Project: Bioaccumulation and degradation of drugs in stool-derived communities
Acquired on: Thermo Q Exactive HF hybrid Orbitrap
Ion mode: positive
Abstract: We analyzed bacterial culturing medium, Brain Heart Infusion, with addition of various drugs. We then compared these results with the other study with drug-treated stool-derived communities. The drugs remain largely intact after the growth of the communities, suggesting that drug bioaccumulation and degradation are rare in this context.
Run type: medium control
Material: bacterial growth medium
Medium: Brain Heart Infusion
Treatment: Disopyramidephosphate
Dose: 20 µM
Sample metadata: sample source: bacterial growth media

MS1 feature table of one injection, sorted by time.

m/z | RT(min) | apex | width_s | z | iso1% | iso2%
63.2034 | 2.81 | 6.1e5 | 2 | - | - | -
243.1701 | 2.81 | 5.5e5 | 2 | - | - | -
72.0511 | 2.81 | 5.2e5 | 5 | - | - | -
457.2403 | 2.81 | 5.1e5 | 4 | - | - | -
63.2591 | 2.81 | 3.8e5 | 1 | - | - | -
232.1193 | 2.81 | 3.7e5 | 9 | - | - | -
67.2895 | 2.81 | 3.6e5 | 2 | - | - | -
359.2402 | 2.82 | 3.8e6 | 5 | 1 | 25 | -
319.1402 | 2.82 | 3.1e6 | 2 | - | - | -
588.2992 | 2.82 | 2.3e6 | 2 | 1 | 31 | -
302.1347 | 2.82 | 1.9e6 | 2 | - | - | -
436.2402 | 2.82 | 1.7e6 | 2 | - | - | -
199.0825 | 2.82 | 1.6e6 | 2 | - | - | -
390.1980 | 2.82 | 1.4e6 | 2 | - | - | -
248.1241 | 2.82 | 1.3e6 | 4 | - | - | -
387.1988 | 2.82 | 1.0e6 | 2 | - | - | -
299.1003 | 2.82 | 9.9e5 | 2 | - | - | -
98.0240 | 2.82 | 9.6e5 | 2 | - | - | -
606.2616 | 2.82 | 9.1e5 | 2 | - | - | -
74.0241 | 2.82 | 8.1e5 | 5 | - | - | -
239.1503 | 2.82 | 8.0e5 | 2 | - | - | -
150.0761 | 2.82 | 7.3e5 | 2 | - | - | -
248.1131 | 2.82 | 7.2e5 | 2 | - | - | -
486.2319 | 2.82 | 6.6e5 | 2 | - | - | -
297.1078 | 2.82 | 6.0e5 | 2 | - | - | -
483.2562 | 2.82 | 5.7e5 | 4 | - | - | -
579.8288 | 2.82 | 4.9e5 | 2 | - | - | -
631.3230 | 2.82 | 4.7e6 | 2 | 1 | 31 | -
385.1291 | 2.82 | 2.6e6 | 2 | - | - | -
389.2508 | 2.82 | 2.5e6 | 3 | 1 | 33 | -
620.2774 | 2.82 | 2.4e6 | 2 | - | - | -
151.0793 | 2.82 | 2.3e6 | 2 | - | - | -
275.1251 | 2.82 | 1.8e6 | 2 | - | - | -
453.2456 | 2.82 | 1.6e6 | 3 | - | - | -
149.0577 | 2.82 | 1.3e6 | 2 | - | - | -
393.2244 | 2.82 | 1.2e6 | 2 | - | - | -
289.1508 | 2.82 | 1.2e6 | 4 | - | - | -
189.0869 | 2.82 | 9.0e5 | 2 | - | - | -
70.0292 | 2.82 | 8.4e5 | 2 | - | - | -
131.0340 | 2.82 | 7.2e5 | 2 | - | - | -
359.1558 | 2.82 | 6.7e5 | 3 | - | - | -
599.8567 | 2.82 | 6.5e5 | 2 | - | - | -
388.2188 | 2.82 | 5.5e5 | 3 | - | - | -
241.6577 | 2.82 | 4.4e5 | 2 | - | - | -
188.1757 | 2.83 | 3.9e6 | 2 | 1 | 9 | -
201.0869 | 2.83 | 2.5e6 | 2 | - | - | -
678.3204 | 2.83 | 1.6e6 | 2 | 1 | 51 | -
343.1725 | 2.83 | 1.6e6 | 2 | - | - | -
402.2713 | 2.83 | 1.3e6 | 4 | - | - | -
370.2084 | 2.83 | 1.0e6 | 5 | - | - | -
218.1861 | 2.83 | 9.7e5 | 2 | - | - | -
377.2214 | 2.83 | 7.3e5 | 2 | - | - | -
417.1983 | 2.83 | 7.1e5 | 5 | - | - | -
171.0764 | 2.83 | 6.1e5 | 2 | - | - | -
545.2567 | 2.83 | 5.9e5 | 2 | - | - | -
509.2722 | 2.83 | 5.7e5 | 2 | - | - | -
182.9852 | 2.83 | 5.2e5 | 18 | - | - | -
352.1981 | 2.83 | 5.1e5 | 2 | - | - | -
324.6623 | 2.83 | 4.7e5 | 2 | - | - | -
478.2683 | 2.83 | 3.4e5 | 3 | - | - | -
159.0764 | 2.84 | 4.4e6 | 4 | - | - | -
203.1391 | 2.84 | 4.2e6 | 2 | - | - | -
301.1506 | 2.84 | 3.3e6 | 2 | - | - | -
566.2932 | 2.84 | 2.1e6 | 2 | 1 | 36 | -
283.6503 | 2.84 | 2.0e6 | 2 | 2 | 28 | -
373.2557 | 2.84 | 1.2e6 | 3 | - | - | -
419.1771 | 2.84 | 1.0e6 | 2 | - | - | -
354.2134 | 2.84 | 9.3e5 | 2 | - | - | -
178.0903 | 2.84 | 8.6e5 | 4 | - | - | -
371.2403 | 2.84 | 6.8e5 | 3 | - | - | -
186.1237 | 2.84 | 5.0e5 | 2 | - | - | -
446.2957 | 2.84 | 4.7e5 | 4 | - | - | -
494.2724 | 2.84 | 4.4e5 | 3 | - | - | -
272.1239 | 2.84 | 4.0e5 | 3 | - | - | -
204.0979 | 2.84 | 3.5e6 | 2 | - | - | -
238.1549 | 2.84 | 3.1e6 | 2 | - | - | -
282.1183 | 2.84 | 2.8e6 | 4 | - | - | -
212.1393 | 2.84 | 2.3e6 | 2 | - | - | -
415.1936 | 2.84 | 2.0e6 | 2 | 1 | 18 | -
131.1291 | 2.84 | 1.9e6 | 2 | - | - | -
364.1533 | 2.84 | 1.8e6 | 2 | - | - | -
198.0526 | 2.84 | 1.6e6 | 2 | - | - | -
408.2343 | 2.84 | 1.5e6 | 3 | - | - | -
447.2274 | 2.84 | 1.5e6 | 3 | 2 | 42 | -
379.2087 | 2.84 | 1.5e6 | 3 | - | - | -
359.1923 | 2.84 | 1.3e6 | 2 | - | - | -
365.2184 | 2.84 | 1.2e6 | 2 | - | - | -
649.8641 | 2.84 | 9.8e5 | 2 | - | - | -
164.1288 | 2.84 | 9.7e5 | 2 | - | - | -
228.1707 | 2.84 | 8.4e5 | 3 | - | - | -
374.2037 | 2.84 | 7.9e5 | 3 | - | - | -
458.2973 | 2.84 | 7.8e5 | 4 | - | - | -
488.3072 | 2.84 | 6.4e5 | 5 | - | - | -
99.3034 | 2.84 | 6.1e5 | 2 | - | - | -
254.1499 | 2.84 | 5.6e5 | 3 | - | - | -
264.1081 | 2.84 | 5.5e5 | 6 | - | - | -
189.1234 | 2.84 | 5.2e5 | 2 | - | - | -
238.0451 | 2.84 | 5.2e5 | 2 | - | - | -
442.3020 | 2.84 | 5.1e5 | 3 | - | - | -
360.2240 | 2.84 | 5.1e5 | 4 | - | - | -
62.0606 | 2.84 | 5.0e5 | 2 | - | - | -
113.0712 | 2.84 | 4.9e5 | 2 | - | - | -
264.1687 | 2.84 | 4.6e5 | 2 | - | - | -
474.2919 | 2.84 | 4.5e5 | 5 | - | - | -
99.3054 | 2.84 | 4.3e5 | 2 | - | - | -
124.0394 | 2.84 | 3.5e5 | 5 | - | - | -
473.3088 | 2.84 | 3.4e5 | 4 | - | - | -
170.0924 | 2.85 | 3.7e6 | 2 | - | - | -
454.3025 | 2.85 | 3.4e6 | 2 | 1 | 31 | -
274.2125 | 2.85 | 3.2e6 | 2 | - | - | -
458.2242 | 2.85 | 2.6e6 | 3 | 1 | 22 | 16
713.4191 | 2.85 | 2.5e6 | 2 | 1 | 39 | -
315.1660 | 2.85 | 2.1e6 | 2 | - | - | -
227.6548 | 2.85 | 1.8e6 | 2 | 2 | 33 | -
213.1710 | 2.85 | 1.6e6 | 2 | - | - | -
511.2505 | 2.85 | 1.6e6 | 2 | - | - | -
343.2342 | 2.85 | 1.4e6 | 4 | - | - | -
211.1077 | 2.85 | 1.2e6 | 3 | - | - | -
679.6841 | 2.85 | 1.1e6 | 2 | 3 | 102 | -
533.2673 | 2.85 | 1.0e6 | 2 | 2 | 57 | -
385.2195 | 2.85 | 9.7e5 | 2 | - | - | -
372.1879 | 2.85 | 6.3e5 | 5 | - | - | -
172.1207 | 2.85 | 6.3e5 | 4 | - | - | -
268.1655 | 2.85 | 5.6e5 | 3 | - | - | -
299.6872 | 2.85 | 5.0e5 | 2 | - | - | -
395.7449 | 2.85 | 4.7e5 | 2 | - | - | -
332.1457 | 2.85 | 4.3e5 | 4 | - | - | -
511.3230 | 2.85 | 3.8e5 | 2 | - | - | -
334.1609 | 2.86 | 4.4e6 | 2 | 1 | 14 | -
290.1346 | 2.86 | 4.3e6 | 2 | 1 | 13 | -
644.3071 | 2.86 | 4.0e6 | 2 | 1 | 42 | -
341.2183 | 2.86 | 3.1e6 | 2 | 1 | 17 | -
723.3646 | 2.86 | 3.0e6 | 2 | 3 | 132 | -
463.2036 | 2.86 | 2.3e6 | 3 | - | - | -
403.2301 | 2.86 | 1.8e6 | 9 | - | - | -
519.2932 | 2.86 | 1.3e6 | 2 | 1 | 37 | -
351.2028 | 2.86 | 1.3e6 | 2 | - | - | -
319.1500 | 2.86 | 1.0e6 | 3 | - | - | -
157.1336 | 2.86 | 7.7e5 | 3 | - | - | -
131.3327 | 2.86 | 7.5e5 | 2 | - | - | -
137.6099 | 2.86 | 7.1e5 | 2 | - | - | -
757.3741 | 2.86 | 7.0e5 | 3 | - | - | -
680.6860 | 2.86 | 6.0e5 | 1 | - | - | -
131.3358 | 2.86 | 5.6e5 | 2 | - | - | -
251.6531 | 2.86 | 5.6e5 | 2 | - | - | -
173.0209 | 2.86 | 4.6e5 | 2 | - | - | -
327.1665 | 2.86 | 3.4e5 | 2 | - | - | -
252.1078 | 2.86 | 3.7e6 | 5 | 1 | 10 | -
387.1873 | 2.86 | 1.9e6 | 2 | - | - | -
278.1348 | 2.86 | 1.5e6 | 3 | - | - | -
502.2986 | 2.86 | 1.4e6 | 3 | 1 | 27 | -
450.2572 | 2.86 | 1.4e6 | 3 | - | - | -
428.2140 | 2.86 | 9.6e5 | 3 | - | - | -
288.2278 | 2.86 | 9.6e5 | 2 | - | - | -
287.1171 | 2.86 | 6.5e5 | 2 | - | - | -
529.3343 | 2.86 | 6.3e5 | 2 | - | - | -
507.2684 | 2.86 | 5.4e5 | 3 | - | - | -
434.2242 | 2.86 | 5.4e5 | 4 | - | - | -
369.7292 | 2.86 | 5.0e5 | 2 | - | - | -
405.7817 | 2.86 | 4.8e5 | 2 | - | - | -
103.1233 | 2.86 | 4.7e5 | 2 | - | - | -
423.2228 | 2.86 | 4.2e5 | 4 | - | - | -
600.2987 | 2.87 | 2.4e6 | 2 | - | - | -
428.2618 | 2.87 | 2.4e6 | 2 | 1 | 25 | -
442.7478 | 2.87 | 2.2e6 | 2 | 2 | 44 | -
234.0972 | 2.87 | 1.9e6 | 5 | - | - | -
443.2179 | 2.87 | 1.9e6 | 2 | 2 | 46 | -
724.3148 | 2.87 | 1.5e6 | 2 | 1 | 40 | -
365.1053 | 2.87 | 1.4e6 | 2 | - | - | -
559.2726 | 2.87 | 1.1e6 | 2 | 1 | 25 | -
409.2199 | 2.87 | 1.0e6 | 3 | - | - | -
300.1666 | 2.87 | 8.6e5 | 2 | - | - | -
352.7265 | 2.87 | 8.6e5 | 2 | - | - | -
358.1718 | 2.87 | 8.3e5 | 3 | - | - | -
381.2133 | 2.87 | 8.3e5 | 4 | - | - | -
214.6344 | 2.87 | 7.1e5 | 2 | - | - | -
318.1296 | 2.87 | 6.8e5 | 4 | - | - | -
488.2831 | 2.87 | 6.0e5 | 4 | - | - | -
409.2443 | 2.87 | 5.9e5 | 3 | - | - | -
596.3767 | 2.87 | 5.6e5 | 3 | - | - | -
303.1744 | 2.87 | 5.3e5 | 2 | - | - | -
405.1981 | 2.88 | 3.9e6 | 2 | 1 | 14 | -
414.2713 | 2.88 | 3.8e6 | 2 | 1 | 18 | -
375.2353 | 2.88 | 3.3e6 | 3 | 1 | 13 | -
416.2139 | 2.88 | 2.8e6 | 2 | - | - | -
661.3311 | 2.88 | 2.4e6 | 3 | 3 | 152 | -
418.2660 | 2.88 | 1.8e6 | 3 | 1 | 20 | -
398.2035 | 2.88 | 1.3e6 | 2 | 1 | 18 | -
384.1878 | 2.88 | 1.2e6 | 3 | - | - | -
267.1011 | 2.88 | 1.1e6 | 2 | - | - | -
444.2814 | 2.88 | 1.0e6 | 4 | - | - | -
403.1822 | 2.88 | 8.6e5 | 3 | - | - | -
465.2016 | 2.88 | 8.6e5 | 2 | - | - | -
174.1601 | 2.88 | 7.8e5 | 3 | - | - | -
373.1833 | 2.88 | 6.8e5 | 3 | - | - | -
485.2350 | 2.88 | 6.2e5 | 4 | - | - | -
427.2300 | 2.88 | 6.2e5 | 4 | - | - | -
421.1926 | 2.88 | 6.0e5 | 2 | - | - | -
313.6973 | 2.88 | 4.9e5 | 2 | - | - | -
515.3177 | 2.88 | 4.6e5 | 2 | - | - | -
